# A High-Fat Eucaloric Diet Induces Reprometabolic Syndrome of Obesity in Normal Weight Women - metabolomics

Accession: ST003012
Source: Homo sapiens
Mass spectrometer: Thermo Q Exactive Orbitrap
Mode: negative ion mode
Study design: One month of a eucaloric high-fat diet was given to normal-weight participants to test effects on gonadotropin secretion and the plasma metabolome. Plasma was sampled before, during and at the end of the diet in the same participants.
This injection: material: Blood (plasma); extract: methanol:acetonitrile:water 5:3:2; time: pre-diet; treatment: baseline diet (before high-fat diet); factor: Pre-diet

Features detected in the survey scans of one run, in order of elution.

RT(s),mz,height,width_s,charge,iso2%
88,722.894,1.9e4,1,-,-
88,624.896,1.9e4,2,-,-
88,612.896,1.8e4,2,-,-
88,140.979,1.7e4,4,-,-
88,692.883,1.6e4,2,-,-
88,380.946,1.5e4,2,-,-
88,280.969,1.3e4,3,-,-
88,556.908,1.2e4,2,-,-
89,248.961,2.6e5,5,-,-
89,398.988,1.5e5,5,-,-
89,466.975,6.0e4,3,-,-
89,126.995,4.8e4,4,-,-
89,654.907,3.6e4,3,-,-
89,198.931,3.5e4,6,-,-
89,640.890,2.9e4,2,-,-
89,626.911,2.0e4,3,-,-
89,462.950,1.8e4,3,-,-
89,452.923,1.4e4,2,-,-
89,464.960,1.1e5,4,-,-
89,532.947,1.0e5,4,-,-
89,600.935,7.4e4,3,-,-
89,328.985,6.0e4,5,-,-
89,562.958,5.7e4,4,-,-
89,644.962,4.3e4,5,-,-
89,750.926,3.1e4,4,-,-
89,572.940,2.6e4,3,-,-
89,630.946,2.2e4,3,-,-
89,640.927,2.1e4,1,-,-
89,394.962,1.7e4,4,-,-
89,548.977,1.7e4,3,-,-
89,546.963,9.9e4,5,1,-
89,682.938,4.7e4,4,-,-
89,764.942,4.1e4,4,-,-
89,668.922,3.8e4,3,-,-
89,736.910,3.1e4,3,-,-
89,118.968,1.9e4,9,-,-
90,331.000,3.3e5,7,1,4
90,248.997,2.9e5,6,1,-
90,142.995,8.8e4,7,-,-
90,480.991,6.7e4,5,-,-
